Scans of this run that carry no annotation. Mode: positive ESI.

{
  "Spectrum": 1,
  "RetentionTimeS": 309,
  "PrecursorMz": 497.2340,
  "peak_list": {"107.089": 46,"119.088": 56,"131.083": 46,"147.110": 76,"157.099": 44,"164.080": 52,"184.203": 50,"209.153": 52,"261.110": 100,"267.095": 48,"267.149": 46,"268.895": 72,"270.132": 44,"279.193": 50,"295.189": 64,"337.099": 66,"345.181": 60,"352.213": 70,"356.294": 52,"357.245": 48,"358.182": 58,"365.279": 48,"375.133": 46,"446.279": 52,"464.942": 60,"477.270": 78,"492.889": 56,"495.297": 94}
}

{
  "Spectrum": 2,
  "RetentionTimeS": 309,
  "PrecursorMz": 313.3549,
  "peak_list": {"98.976": 7,"105.034": 22,"106.039": 6,"106.081": 6,"123.116": 8,"133.090": 8,"135.115": 6,"149.059": 100,"149.114": 6,"150.061": 11,"153.092": 6,"153.122": 6,"153.161": 6,"167.104": 7,"173.135": 8,"195.100": 7,"200.887": 7,"219.138": 7,"229.093": 7,"268.265": 24,"269.271": 9,"275.003": 6,"278.222": 6,"279.240": 6,"280.144": 7,"280.244": 6,"294.279": 7,"297.173": 6}
}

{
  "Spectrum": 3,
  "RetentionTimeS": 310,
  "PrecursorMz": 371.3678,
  "peak_list": {"268.264": 100,"269.266": 20,"311.221": 4}
}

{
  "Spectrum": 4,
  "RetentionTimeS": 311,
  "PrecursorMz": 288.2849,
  "peak_list": {"88.078": 3,"93.076": 3,"106.086": 100,"107.090": 7,"111.040": 2,"112.137": 2,"113.060": 3,"114.093": 2,"135.081": 2,"135.115": 2,"136.122": 2,"155.139": 3,"177.166": 2,"219.105": 2,"225.102": 3,"227.200": 63,"228.203": 8,"240.116": 3,"243.182": 3,"270.240": 21,"270.279": 13,"271.212": 2,"271.248": 3,"271.285": 3,"272.286": 2,"274.077": 3,"278.118": 3,"288.287": 11}
}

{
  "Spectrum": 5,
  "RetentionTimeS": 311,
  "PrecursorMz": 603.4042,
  "peak_list": {"97.100": 5,"107.050": 3,"107.085": 5,"125.097": 21,"126.101": 3,"135.083": 4,"153.091": 15,"171.101": 5,"189.109": 3,"227.127": 61,"228.132": 9,"245.138": 7,"261.113": 5,"365.135": 10,"397.221": 41,"398.227": 18,"415.233": 100,"416.236": 28,"417.236": 3,"429.253": 4,"549.313": 10,"550.309": 6,"567.315": 49,"568.317": 18,"569.319": 5,"585.326": 52,"586.326": 13,"587.329": 5}
}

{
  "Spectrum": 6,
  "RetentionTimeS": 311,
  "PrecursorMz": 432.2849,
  "peak_list": {"93.073": 8,"107.086": 11,"119.085": 100,"119.116": 8,"120.089": 24,"121.090": 8,"127.040": 8,"129.054": 7,"135.080": 32,"136.084": 14,"171.096": 7,"191.101": 7,"197.042": 8,"220.125": 8,"237.221": 8,"251.067": 8,"278.191": 8,"281.135": 8,"281.180": 10,"337.245": 8,"339.161": 7,"370.167": 8,"397.198": 10,"411.772": 9,"415.164": 8,"415.214": 50,"416.207": 11,"432.289": 8}
}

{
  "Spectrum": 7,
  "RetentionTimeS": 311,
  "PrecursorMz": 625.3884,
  "peak_list": {"125.097": 24,"165.126": 11,"171.096": 11,"211.083": 10,"227.129": 14,"228.136": 18,"229.126": 14,"241.125": 10,"269.099": 12,"310.240": 13,"315.157": 10,"337.104": 100,"337.232": 16,"338.102": 20,"339.177": 12,"358.219": 11,"399.236": 17,"416.239": 15,"417.240": 19,"438.206": 14,"439.244": 15,"450.742": 10,"508.262": 10,"569.304": 14,"587.338": 14,"591.337": 11,"611.334": 12,"623.281": 25}
}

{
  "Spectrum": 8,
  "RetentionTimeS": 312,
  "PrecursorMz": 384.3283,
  "peak_list": {"99.862": 3,"105.072": 3,"113.073": 7,"121.100": 5,"151.111": 4,"159.076": 12,"160.079": 6,"165.164": 5,"177.092": 3,"191.176": 8,"201.180": 4,"203.177": 4,"214.111": 3,"221.190": 11,"222.191": 3,"230.142": 2,"273.121": 3,"315.355": 2,"323.221": 43,"323.266": 3,"324.226": 12,"325.236": 3,"355.673": 3,"365.268": 3,"367.259": 55,"368.207": 4,"368.260": 13,"382.295": 100}
}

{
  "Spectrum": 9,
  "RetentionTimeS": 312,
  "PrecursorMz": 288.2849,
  "peak_list": {"88.076": 3,"106.086": 100,"107.086": 6,"176.138": 2,"183.170": 4,"191.101": 3,"227.201": 43,"228.204": 4,"270.241": 11,"270.281": 5,"271.244": 3}
}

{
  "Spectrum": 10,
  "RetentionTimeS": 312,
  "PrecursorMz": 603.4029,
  "peak_list": {"125.096": 17,"153.092": 13,"171.104": 6,"213.112": 6,"227.127": 59,"228.129": 13,"245.140": 6,"261.110": 13,"365.136": 43,"365.188": 6,"366.141": 19,"379.212": 5,"383.205": 5,"397.223": 47,"398.221": 15,"415.230": 100,"415.302": 6,"416.235": 32,"417.230": 9,"429.250": 7,"549.302": 7,"567.315": 35,"568.321": 14,"569.322": 8,"585.328": 41,"586.329": 23,"587.331": 9,"600.452": 6}
}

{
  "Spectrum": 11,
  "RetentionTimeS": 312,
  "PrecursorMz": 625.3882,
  "peak_list": {"125.095": 19,"133.105": 13,"137.096": 14,"145.104": 15,"173.135": 13,"223.058": 28,"245.141": 19,"245.189": 13,"263.233": 14,"264.098": 13,"265.117": 18,"265.148": 13,"309.182": 14,"337.104": 100,"337.228": 27,"337.256": 15,"338.108": 15,"366.132": 23,"380.210": 14,"384.264": 13,"419.204": 13,"423.269": 22,"434.099": 13,"466.259": 14,"472.193": 17,"622.385": 22,"623.281": 21,"623.320": 19}
}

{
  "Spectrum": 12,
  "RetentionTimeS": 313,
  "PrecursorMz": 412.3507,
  "peak_list": {"105.068": 59,"107.085": 56,"109.101": 100,"117.069": 64,"120.085": 62,"123.078": 62,"125.094": 56,"129.074": 62,"143.087": 69,"159.166": 74,"207.105": 74,"209.101": 56,"227.066": 59,"235.209": 64,"251.121": 56,"268.136": 62,"269.975": 56,"275.163": 67,"327.700": 62,"359.251": 62,"372.212": 56,"376.135": 59,"379.248": 56,"383.727": 56,"393.714": 64,"395.278": 69,"409.218": 72,"410.219": 82}
}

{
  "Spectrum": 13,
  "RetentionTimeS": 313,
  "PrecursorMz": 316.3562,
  "peak_list": {"105.032": 14,"105.070": 3,"109.105": 3,"111.078": 3,"114.031": 2,"140.043": 3,"149.060": 100,"150.063": 12,"151.062": 3,"177.087": 3,"191.104": 3,"203.178": 2,"213.041": 3,"214.113": 3,"226.110": 3,"233.213": 2,"242.185": 3,"243.095": 3,"256.117": 3,"261.230": 3,"276.138": 2,"279.235": 4,"283.341": 3,"287.907": 3,"298.274": 3,"298.313": 3,"300.297": 3,"314.053": 2}
}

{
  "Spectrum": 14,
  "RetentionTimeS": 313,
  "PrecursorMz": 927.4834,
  "peak_list": {"115.048": 71,"117.071": 60,"118.072": 53,"123.081": 73,"155.084": 60,"157.101": 66,"169.104": 74,"181.101": 60,"191.097": 52,"193.097": 55,"221.131": 95,"231.116": 63,"239.147": 81,"285.142": 61,"306.193": 68,"344.317": 58,"365.215": 79,"367.208": 55,"387.185": 65,"507.235": 56,"567.259": 100,"568.257": 68,"585.294": 55,"627.278": 74,"687.298": 71,"923.019": 74,"924.010": 86,"924.428": 58}
}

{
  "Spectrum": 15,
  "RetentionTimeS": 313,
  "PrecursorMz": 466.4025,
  "peak_list": {"131.090": 66,"145.094": 55,"147.120": 84,"149.046": 55,"177.113": 64,"190.093": 57,"193.163": 66,"199.062": 55,"199.140": 57,"203.105": 89,"237.143": 66,"261.111": 55,"271.116": 61,"284.131": 70,"296.231": 100,"297.156": 55,"299.089": 52,"310.109": 52,"328.164": 57,"335.669": 57,"347.145": 55,"353.168": 55,"354.683": 59,"399.793": 64,"407.237": 55,"438.671": 68,"463.255": 61,"464.344": 55}
}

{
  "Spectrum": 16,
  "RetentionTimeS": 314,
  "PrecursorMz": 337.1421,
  "peak_list": {"93.068": 10,"136.113": 10,"147.122": 10,"149.063": 8,"165.100": 14,"173.051": 10,"173.151": 13,"175.147": 10,"184.076": 11,"189.007": 12,"195.110": 11,"214.189": 12,"215.147": 10,"233.152": 10,"236.207": 11,"253.138": 11,"255.217": 9,"263.100": 10,"267.059": 10,"274.229": 10,"277.074": 9,"293.173": 9,"296.142": 13,"301.235": 14,"302.184": 11,"314.067": 10,"319.183": 9,"335.219": 100}
}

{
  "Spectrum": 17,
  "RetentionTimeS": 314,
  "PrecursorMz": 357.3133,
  "peak_list": {"99.117": 5,"101.070": 6,"105.034": 16,"109.102": 7,"113.132": 6,"127.148": 8,"129.066": 100,"130.049": 57,"131.054": 6,"137.131": 10,"147.076": 96,"148.079": 5,"163.076": 97,"179.065": 5,"183.210": 12,"191.177": 10,"192.184": 6,"193.193": 13,"209.157": 5,"209.188": 7,"211.205": 28,"228.230": 23,"229.227": 10,"234.134": 5,"338.232": 5,"339.263": 14,"340.243": 10,"355.281": 9}
}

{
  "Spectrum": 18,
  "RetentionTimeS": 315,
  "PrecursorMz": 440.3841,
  "peak_list": {"105.031": 55,"112.002": 55,"114.065": 45,"124.124": 45,"126.038": 49,"143.082": 59,"144.104": 47,"165.064": 49,"187.071": 47,"248.093": 59,"249.149": 98,"251.127": 51,"253.170": 51,"261.182": 53,"265.123": 51,"266.273": 53,"283.187": 53,"311.111": 47,"322.177": 49,"330.766": 53,"341.023": 47,"360.284": 47,"380.322": 53,"409.149": 51,"419.717": 55,"423.246": 49,"437.963": 57,"438.317": 100}
}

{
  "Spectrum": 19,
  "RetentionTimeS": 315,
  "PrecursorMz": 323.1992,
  "peak_list": {"93.070": 3,"99.083": 3,"115.054": 3,"121.062": 3,"121.101": 3,"123.076": 3,"133.066": 3,"139.051": 3,"140.146": 3,"145.101": 3,"146.030": 3,"147.086": 3,"151.074": 3,"153.075": 5,"157.059": 3,"161.055": 3,"163.068": 3,"170.077": 3,"187.079": 3,"222.061": 3,"225.081": 3,"226.112": 3,"254.120": 3,"259.171": 10,"269.118": 3,"318.931": 3,"321.110": 100,"321.204": 19}
}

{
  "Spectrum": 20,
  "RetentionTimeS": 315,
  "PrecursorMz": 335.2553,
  "peak_list": {"101.072": 33,"101.124": 31,"105.035": 64,"106.036": 44,"115.078": 42,"116.962": 33,"149.059": 86,"150.065": 100,"151.067": 33,"151.101": 33,"182.085": 41,"191.175": 36,"197.008": 33,"209.050": 39,"215.124": 33,"222.105": 33,"232.094": 34,"243.219": 36,"244.042": 33,"281.233": 34,"293.180": 50,"305.734": 31,"306.210": 33,"315.143": 37,"315.256": 33,"317.140": 33,"327.052": 33,"333.199": 53}
}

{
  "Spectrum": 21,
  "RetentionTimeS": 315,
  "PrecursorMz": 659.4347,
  "peak_list": {"107.084": 9,"123.078": 12,"137.091": 9,"143.087": 9,"161.093": 9,"227.129": 24,"263.175": 8,"265.110": 8,"278.293": 8,"308.310": 9,"321.110": 100,"335.097": 8,"337.107": 10,"345.173": 12,"355.159": 8,"365.134": 51,"365.231": 9,"367.174": 8,"397.227": 11,"405.222": 12,"415.224": 17,"435.241": 9,"453.241": 15,"471.261": 10,"493.247": 8,"502.759": 8,"566.373": 8,"623.345": 19}
}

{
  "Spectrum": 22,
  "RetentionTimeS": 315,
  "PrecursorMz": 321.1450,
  "peak_list": {"97.061": 67,"113.001": 73,"119.051": 80,"124.006": 77,"137.066": 67,"141.089": 70,"155.104": 70,"159.078": 70,"167.098": 73,"169.101": 70,"176.081": 77,"190.104": 73,"194.166": 80,"228.152": 77,"240.116": 73,"243.169": 83,"263.152": 80,"263.174": 73,"280.070": 73,"287.179": 100,"291.243": 77,"293.149": 90,"295.089": 70,"295.226": 83,"301.103": 70,"304.109": 80,"309.675": 83,"314.095": 77}
}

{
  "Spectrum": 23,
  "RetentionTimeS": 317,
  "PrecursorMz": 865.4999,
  "peak_list": {"111.043": 23,"113.061": 11,"120.081": 7,"127.076": 7,"127.080": 6,"149.102": 6,"155.070": 100,"156.073": 14,"159.116": 7,"173.081": 13,"182.104": 6,"217.109": 18,"286.112": 6,"433.226": 6,"493.278": 7,"552.258": 6,"562.227": 7,"567.363": 7,"614.111": 7,"634.983": 6,"683.304": 7,"708.848": 6,"711.322": 6,"726.335": 7,"785.360": 6,"786.373": 8,"821.382": 13,"863.413": 8}
}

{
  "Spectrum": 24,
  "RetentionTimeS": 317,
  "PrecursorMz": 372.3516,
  "peak_list": {"105.036": 18,"131.056": 20,"143.077": 28,"145.101": 33,"193.190": 16,"201.155": 17,"211.205": 17,"213.112": 26,"219.091": 17,"231.124": 36,"240.125": 25,"249.149": 20,"257.264": 18,"268.263": 53,"273.140": 22,"291.050": 20,"313.236": 70,"315.249": 18,"327.085": 17,"335.141": 18,"337.234": 22,"344.280": 17,"356.210": 28,"357.221": 53,"361.731": 19,"366.188": 18,"370.109": 17,"370.297": 100}
}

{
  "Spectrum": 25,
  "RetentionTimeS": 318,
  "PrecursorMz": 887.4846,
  "peak_list": {"103.053": 44,"155.072": 100,"156.071": 84,"165.103": 41,"167.101": 48,"168.118": 40,"253.176": 43,"272.165": 43,"282.274": 48,"333.153": 63,"342.236": 40,"346.216": 40,"348.198": 41,"445.733": 41,"479.932": 38,"526.222": 43,"531.315": 43,"540.016": 46,"616.237": 40,"671.295": 76,"724.663": 48,"867.408": 70,"883.361": 76,"883.402": 56,"883.447": 98,"884.377": 40,"884.444": 62,"885.452": 43}
}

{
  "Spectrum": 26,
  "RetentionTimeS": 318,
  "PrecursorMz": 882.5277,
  "peak_list": {"99.041": 14,"111.044": 20,"117.057": 15,"137.059": 19,"155.069": 100,"157.080": 17,"173.079": 35,"193.085": 14,"197.120": 15,"199.095": 16,"201.121": 15,"217.104": 63,"307.153": 14,"363.173": 15,"367.201": 19,"455.185": 21,"459.272": 17,"607.194": 16,"671.294": 18,"677.807": 17,"704.309": 18,"761.755": 15,"784.219": 15,"837.066": 15,"839.461": 14,"843.363": 20,"865.403": 43,"866.406": 65}
}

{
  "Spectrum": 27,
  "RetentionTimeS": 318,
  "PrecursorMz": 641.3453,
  "peak_list": {"91.061": 28,"94.070": 28,"105.066": 36,"117.071": 43,"121.104": 47,"127.110": 30,"129.072": 29,"130.075": 28,"132.089": 27,"134.100": 28,"143.086": 43,"145.109": 31,"157.108": 47,"161.133": 29,"163.116": 30,"169.125": 27,"195.140": 27,"199.147": 56,"253.993": 27,"282.280": 66,"300.292": 100,"334.105": 28,"337.107": 38,"452.157": 28,"501.280": 29,"583.229": 29,"639.297": 54,"639.339": 54}
}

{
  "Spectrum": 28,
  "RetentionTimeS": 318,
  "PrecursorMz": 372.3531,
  "peak_list": {"107.087": 16,"111.078": 20,"115.035": 23,"123.080": 16,"137.126": 17,"143.082": 17,"144.009": 16,"152.120": 17,"155.111": 18,"161.063": 19,"167.137": 17,"175.150": 18,"189.062": 21,"195.096": 19,"211.207": 29,"268.264": 25,"275.099": 20,"301.908": 21,"310.176": 17,"313.237": 49,"314.238": 37,"330.156": 19,"337.245": 27,"350.193": 19,"356.210": 29,"357.217": 20,"370.297": 100,"370.703": 21}
}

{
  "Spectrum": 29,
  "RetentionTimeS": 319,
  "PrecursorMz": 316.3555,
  "peak_list": {"95.081": 4,"105.033": 19,"106.032": 4,"106.057": 4,"106.086": 23,"124.114": 4,"135.048": 5,"149.059": 100,"150.065": 4,"151.062": 4,"153.097": 4,"153.169": 4,"155.106": 6,"163.078": 4,"177.156": 4,"184.157": 4,"184.775": 4,"201.163": 4,"209.156": 4,"228.982": 4,"239.110": 5,"246.205": 4,"247.164": 8,"256.248": 4,"270.276": 4,"271.283": 4,"277.200": 4,"310.273": 4}
}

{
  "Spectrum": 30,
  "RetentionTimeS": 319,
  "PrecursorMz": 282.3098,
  "peak_list": {"105.070": 34,"121.101": 31,"137.136": 46,"163.152": 26,"165.123": 31,"167.129": 34,"168.095": 34,"177.042": 34,"194.125": 31,"195.101": 34,"195.132": 34,"211.208": 34,"213.096": 34,"228.116": 34,"240.147": 31,"247.233": 67,"247.933": 31,"252.263": 100,"253.129": 38,"253.267": 52,"263.194": 34,"264.264": 95,"265.171": 38,"265.278": 43,"266.180": 26,"269.104": 39}
}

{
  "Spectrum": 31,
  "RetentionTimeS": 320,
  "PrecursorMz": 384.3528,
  "peak_list": {"95.085": 18,"107.085": 10,"125.062": 10,"125.097": 10,"129.078": 13,"139.110": 16,"159.078": 17,"165.092": 11,"171.103": 10,"173.135": 12,"221.185": 10,"243.142": 15,"282.151": 11,"289.205": 13,"291.192": 13,"293.207": 15,"297.047": 11,"297.163": 12,"323.224": 58,"324.223": 27,"325.235": 41,"326.236": 16,"327.174": 11,"328.229": 13,"363.795": 11,"367.240": 14,"369.270": 13,"382.295": 100}
}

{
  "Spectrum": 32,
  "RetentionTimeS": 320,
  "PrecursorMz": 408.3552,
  "peak_list": {"105.924": 59,"107.085": 57,"113.061": 46,"123.119": 48,"130.072": 46,"133.103": 48,"157.049": 46,"159.113": 52,"160.008": 54,"163.116": 52,"183.141": 52,"197.078": 54,"213.111": 50,"228.089": 46,"231.071": 52,"237.146": 50,"238.075": 46,"243.114": 48,"259.171": 54,"265.133": 52,"270.191": 52,"277.130": 54,"314.258": 54,"317.161": 54,"349.237": 100,"350.248": 74,"393.253": 61,"405.222": 48}
}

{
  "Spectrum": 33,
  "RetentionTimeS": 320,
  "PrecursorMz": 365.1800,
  "peak_list": {"95.052": 46,"108.091": 52,"109.098": 48,"129.070": 50,"136.118": 65,"147.074": 100,"152.149": 46,"163.070": 50,"167.140": 48,"182.990": 48,"211.093": 74,"243.095": 52,"261.171": 52,"275.207": 54,"276.211": 54,"281.170": 48,"289.214": 54,"291.104": 54,"308.165": 57,"312.255": 46,"321.182": 46,"324.139": 50,"327.218": 50,"345.207": 46,"359.247": 46,"362.325": 61,"363.260": 46,"363.328": 63}
}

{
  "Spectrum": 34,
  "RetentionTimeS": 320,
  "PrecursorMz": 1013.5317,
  "peak_list": {"117.071": 76,"123.078": 41,"135.080": 60,"143.072": 68,"195.118": 100,"207.123": 40,"209.133": 54,"213.128": 60,"217.099": 49,"219.115": 59,"253.160": 59,"273.159": 41,"331.189": 56,"331.209": 63,"332.214": 43,"391.226": 47,"533.255": 60,"585.275": 50,"593.270": 53,"653.284": 53,"713.300": 57,"773.352": 69,"774.331": 94,"804.965": 41,"833.366": 43,"1009.479": 49,"1010.471": 50,"1011.370": 46}
}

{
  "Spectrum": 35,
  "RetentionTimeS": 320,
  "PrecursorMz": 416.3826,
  "peak_list": {"130.055": 61,"132.082": 56,"147.079": 58,"149.017": 69,"149.060": 83,"153.129": 64,"160.158": 69,"181.161": 56,"185.129": 58,"188.010": 56,"199.098": 61,"205.090": 61,"211.171": 81,"215.150": 72,"217.074": 69,"249.190": 61,"255.135": 67,"263.162": 61,"266.189": 64,"283.214": 67,"296.098": 69,"308.253": 61,"313.212": 72,"343.270": 58,"350.201": 86,"406.696": 64,"413.266": 78,"414.312": 100}
}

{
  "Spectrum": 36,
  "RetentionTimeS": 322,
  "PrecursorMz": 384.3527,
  "peak_list": {"115.069": 18,"123.043": 18,"123.080": 18,"123.113": 18,"125.085": 17,"149.053": 18,"179.111": 17,"187.104": 22,"193.121": 77,"194.128": 19,"205.194": 23,"223.204": 67,"241.211": 18,"249.178": 17,"262.176": 18,"277.180": 22,"283.020": 17,"284.959": 23,"291.196": 29,"293.201": 33,"319.257": 17,"325.238": 100,"326.242": 19,"351.280": 17,"365.228": 35,"366.243": 30,"369.233": 29,"382.297": 27}
}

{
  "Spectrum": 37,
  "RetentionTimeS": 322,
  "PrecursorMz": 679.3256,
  "peak_list": {"121.097": 7,"123.083": 5,"149.058": 10,"172.025": 5,"188.117": 5,"189.119": 5,"221.806": 5,"269.159": 5,"279.020": 5,"337.102": 44,"338.111": 10,"342.078": 5,"362.181": 5,"362.327": 6,"363.328": 7,"365.085": 5,"365.137": 100,"366.137": 32,"367.145": 5,"486.027": 5,"504.748": 5,"507.267": 6,"511.741": 5,"520.282": 5,"521.263": 5,"522.755": 8,"645.382": 5,"677.458": 5}
}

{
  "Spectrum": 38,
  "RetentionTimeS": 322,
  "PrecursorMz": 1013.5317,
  "peak_list": {"97.063": 63,"131.094": 47,"155.079": 59,"167.086": 42,"167.111": 49,"169.101": 56,"172.089": 44,"181.126": 42,"185.091": 42,"193.099": 44,"195.115": 93,"219.111": 98,"267.095": 46,"299.171": 47,"332.208": 53,"391.225": 56,"416.084": 42,"452.256": 51,"533.250": 51,"593.279": 68,"632.311": 47,"668.655": 47,"713.303": 44,"773.345": 100,"830.194": 42,"925.421": 42,"1011.376": 44,"1011.469": 46}
}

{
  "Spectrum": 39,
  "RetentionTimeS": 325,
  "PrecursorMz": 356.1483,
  "peak_list": {"105.034": 26,"149.060": 100,"150.064": 3,"175.116": 2,"208.053": 2,"241.066": 2,"247.179": 2,"268.022": 2,"307.144": 3,"310.253": 3,"317.147": 2,"319.237": 2,"323.284": 3,"336.690": 3,"339.300": 4,"348.688": 3,"354.078": 3}
}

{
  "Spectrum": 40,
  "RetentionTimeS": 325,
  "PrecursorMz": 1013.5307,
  "peak_list": {"117.066": 33,"147.081": 37,"175.108": 29,"181.104": 23,"192.088": 30,"193.106": 30,"215.112": 26,"220.125": 23,"230.108": 23,"249.129": 24,"386.313": 35,"391.231": 29,"473.229": 33,"474.229": 26,"511.259": 31,"533.244": 100,"593.272": 48,"653.299": 47,"655.319": 34,"713.291": 35,"713.332": 32,"773.331": 36,"774.353": 42,"789.478": 25,"833.356": 43,"834.378": 24,"893.385": 23,"1009.489": 25}
}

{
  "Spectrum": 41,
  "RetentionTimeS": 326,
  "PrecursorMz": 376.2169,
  "peak_list": {"105.033": 22,"106.037": 2,"149.060": 100,"150.062": 14,"300.755": 2,"359.140": 2,"373.322": 3,"374.316": 3}
}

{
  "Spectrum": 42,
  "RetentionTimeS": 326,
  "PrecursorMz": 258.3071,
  "peak_list": {"105.032": 100,"107.085": 34,"119.079": 34,"125.096": 71,"133.071": 38,"137.096": 43,"157.114": 36,"162.137": 34,"163.073": 48,"163.143": 41,"164.077": 34,"165.086": 41,"197.193": 48,"199.146": 34,"208.234": 45,"219.217": 34,"223.064": 38,"233.004": 36,"236.073": 38,"240.268": 57}
}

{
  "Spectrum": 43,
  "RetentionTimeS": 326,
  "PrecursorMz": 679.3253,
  "peak_list": {"107.093": 3,"149.100": 3,"163.047": 3,"213.172": 3,"241.152": 3,"253.050": 3,"255.095": 3,"258.279": 3,"308.155": 3,"313.001": 3,"337.105": 54,"338.108": 13,"339.106": 3,"363.205": 3,"365.059": 3,"365.135": 100,"365.229": 4,"366.138": 34,"367.133": 4,"379.269": 3,"415.091": 3,"442.164": 3,"524.308": 3,"580.250": 3,"657.810": 3,"659.455": 5,"676.453": 3,"677.477": 4}
}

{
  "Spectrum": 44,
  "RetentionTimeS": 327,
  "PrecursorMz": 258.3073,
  "peak_list": {"95.085": 29,"99.080": 47,"107.086": 28,"109.098": 21,"119.087": 38,"121.098": 22,"122.098": 17,"125.095": 48,"132.041": 21,"133.101": 17,"135.117": 35,"136.120": 18,"146.852": 17,"147.116": 54,"149.130": 33,"159.113": 26,"161.132": 74,"163.075": 100,"163.148": 50,"171.102": 29,"175.148": 45,"176.149": 56,"187.146": 25,"189.111": 19,"203.180": 20,"212.096": 17,"225.186": 19,"240.269": 59}
}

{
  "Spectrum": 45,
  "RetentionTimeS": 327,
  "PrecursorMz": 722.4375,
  "peak_list": {"93.070": 10,"105.069": 10,"117.071": 13,"129.070": 18,"131.089": 9,"141.072": 9,"143.086": 13,"145.102": 10,"155.081": 14,"158.109": 11,"169.099": 24,"184.121": 11,"225.164": 25,"285.185": 28,"286.189": 35,"345.205": 54,"346.205": 11,"405.230": 35,"406.234": 14,"411.232": 10,"427.205": 9,"442.284": 9,"465.244": 12,"585.293": 20,"645.313": 100,"646.321": 28,"675.411": 14,"720.415": 8}
}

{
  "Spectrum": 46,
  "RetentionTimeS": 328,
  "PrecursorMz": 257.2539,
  "peak_list": {"91.054": 17,"93.070": 18,"95.082": 24,"105.030": 15,"105.071": 15,"107.085": 48,"119.088": 28,"121.101": 42,"123.116": 18,"125.093": 18,"131.087": 30,"133.100": 21,"135.116": 80,"136.121": 19,"137.131": 20,"147.115": 96,"148.123": 23,"149.131": 55,"161.132": 100,"163.074": 98,"163.147": 49,"164.151": 21,"175.148": 60,"177.165": 36,"187.145": 17,"189.162": 18,"201.163": 45,"215.181": 16}
}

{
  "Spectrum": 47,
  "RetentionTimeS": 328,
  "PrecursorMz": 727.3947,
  "peak_list": {"91.055": 71,"108.089": 38,"117.068": 36,"125.096": 59,"137.093": 48,"140.931": 38,"142.080": 64,"151.070": 37,"156.091": 38,"157.096": 86,"196.118": 58,"225.161": 100,"226.166": 97,"239.119": 40,"257.228": 60,"258.231": 41,"277.071": 37,"285.187": 38,"287.193": 55,"317.211": 37,"337.101": 47,"346.212": 62,"483.803": 37,"487.229": 40,"523.288": 37,"571.286": 42,"647.331": 44,"667.312": 44}
}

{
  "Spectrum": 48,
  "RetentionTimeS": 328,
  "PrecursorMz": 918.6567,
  "peak_list": {"141.017": 20,"163.149": 27,"177.040": 23,"199.022": 29,"247.936": 21,"249.927": 18,"256.964": 16,"257.226": 100,"258.228": 27,"261.143": 17,"319.934": 19,"321.929": 48,"433.947": 20,"451.958": 17,"453.945": 36,"468.295": 86,"469.303": 24,"470.297": 18,"473.247": 55,"474.255": 34,"543.965": 18,"545.961": 21,"563.963": 22,"565.959": 48,"586.969": 18,"677.979": 44,"678.970": 28,"789.993": 73}
}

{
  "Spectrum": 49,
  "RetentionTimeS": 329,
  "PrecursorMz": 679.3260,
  "peak_list": {"93.070": 4,"140.144": 4,"175.111": 4,"209.119": 4,"221.067": 4,"221.152": 4,"223.132": 6,"225.078": 7,"337.105": 52,"338.107": 18,"339.110": 4,"347.145": 4,"358.193": 5,"364.136": 5,"365.136": 100,"366.138": 40,"366.233": 4,"367.138": 7,"367.246": 5,"481.305": 4,"484.192": 4,"499.110": 4,"509.621": 4,"531.245": 4,"558.217": 4,"577.342": 4,"645.442": 5,"677.421": 4}
}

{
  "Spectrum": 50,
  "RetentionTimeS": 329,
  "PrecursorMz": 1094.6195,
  "peak_list": {"105.071": 42,"141.071": 67,"143.081": 43,"195.117": 41,"208.126": 44,"209.139": 50,"213.127": 50,"231.117": 47,"257.131": 48,"259.148": 45,"299.175": 41,"339.216": 52,"357.224": 57,"417.245": 66,"418.249": 42,"477.266": 50,"619.293": 48,"620.296": 41,"679.303": 100,"680.323": 57,"739.338": 83,"799.353": 47,"859.370": 42,"919.388": 99,"957.434": 56,"979.395": 90,"980.412": 51,"1017.458": 47}
}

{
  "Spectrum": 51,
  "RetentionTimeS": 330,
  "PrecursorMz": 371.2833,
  "peak_list": {"91.053": 14,"123.087": 12,"125.097": 24,"126.096": 12,"127.111": 48,"130.047": 13,"133.025": 14,"135.082": 15,"143.109": 13,"144.059": 14,"153.090": 14,"163.073": 13,"167.078": 14,"171.101": 100,"189.110": 61,"227.078": 16,"227.128": 76,"233.149": 11,"261.227": 11,"277.206": 11,"279.183": 13,"285.084": 14,"285.141": 12,"299.099": 14,"313.231": 13,"341.232": 14,"357.234": 13,"369.226": 16}
}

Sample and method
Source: Homo sapiens
Acquired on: maXis
Preparation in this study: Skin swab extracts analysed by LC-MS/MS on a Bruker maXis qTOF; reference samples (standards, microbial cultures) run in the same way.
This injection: material: skin swab
Title: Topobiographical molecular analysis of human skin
